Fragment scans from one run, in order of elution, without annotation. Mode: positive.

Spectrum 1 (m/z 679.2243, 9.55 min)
365.132(10000)
337.101(6089)
366.137(4304)
338.108(2178)
315.287(582)
676.547(570)
677.564(557)
173.152(519)
261.107(519)
365.061(519)
175.132(494)
663.447(494)
231.189(468)
383.138(468)
292.218(456)
367.135(456)
364.746(443)
105.038(405)

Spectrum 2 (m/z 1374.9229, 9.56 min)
1370.026(10000)
1372.033(7043)
1371.033(3763)
1373.046(3280)
698.899(1505)
308.295(1398)
586.382(1398)
1353.984(1398)
299.051(1290)
698.988(1290)
191.061(1237)
116.114(1183)
365.122(1183)
578.834(1183)
223.888(1129)
232.198(1129)
367.146(1129)
411.157(1129)

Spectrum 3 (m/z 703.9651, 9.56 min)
365.134(10000)
366.136(1453)
309.274(769)
699.986(493)
343.158(467)
163.071(447)

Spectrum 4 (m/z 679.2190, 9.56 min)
365.133(10000)
337.103(5659)
366.137(2502)
338.107(1245)
677.566(768)
367.136(675)

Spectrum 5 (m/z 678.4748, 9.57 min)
365.134(10000)
337.102(4912)
366.138(2213)
338.104(1500)
173.152(468)
115.110(462)
367.141(411)

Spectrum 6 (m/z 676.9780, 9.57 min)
365.135(10000)
337.103(5811)
366.137(2235)
338.107(737)
177.089(695)
675.476(621)
283.263(530)
291.212(497)
173.151(488)
367.141(472)

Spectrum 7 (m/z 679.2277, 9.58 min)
365.134(10000)
337.102(5034)
366.137(2986)
367.138(736)
677.564(718)
173.152(646)
338.107(634)
283.259(521)
676.508(485)
337.306(443)

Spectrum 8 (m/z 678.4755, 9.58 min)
365.134(10000)
337.103(5361)
366.136(2629)
338.106(965)
173.151(428)

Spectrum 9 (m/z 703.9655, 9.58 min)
365.135(10000)
366.137(1259)
699.995(830)
309.274(790)
163.074(623)
701.519(542)
281.246(495)

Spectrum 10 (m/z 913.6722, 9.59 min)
173.150(10000)
365.135(9456)
255.232(9313)
323.300(6715)
227.201(6439)
911.678(6163)
573.451(6027)
115.110(5344)
698.992(5204)
910.623(4520)
909.660(4384)
910.714(4384)
911.759(4384)
909.796(3835)
911.567(3699)
243.943(3561)
599.424(3561)
118.090(3425)

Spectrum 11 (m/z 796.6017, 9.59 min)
323.295(10000)
117.091(4954)
365.136(4858)
794.664(4287)
231.188(4000)
794.583(3525)
255.152(3429)
173.153(3049)
323.123(2954)
793.693(2858)
794.281(2858)
630.542(2762)
698.976(2762)
698.489(2667)
269.274(2571)
337.101(2571)
249.147(2477)
635.449(2477)

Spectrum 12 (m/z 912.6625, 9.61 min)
469.329(10000)
233.171(8991)
173.153(6525)
301.214(6380)
573.452(6380)
337.109(5073)
910.707(4927)
365.134(4786)
315.231(4495)
574.443(4495)
377.197(4350)
283.262(3769)
291.209(3769)
324.296(3769)
909.736(3769)
697.521(3624)
909.689(3624)
267.164(3479)

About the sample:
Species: Homo sapiens
MS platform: maXis
Material: skin swab
Title: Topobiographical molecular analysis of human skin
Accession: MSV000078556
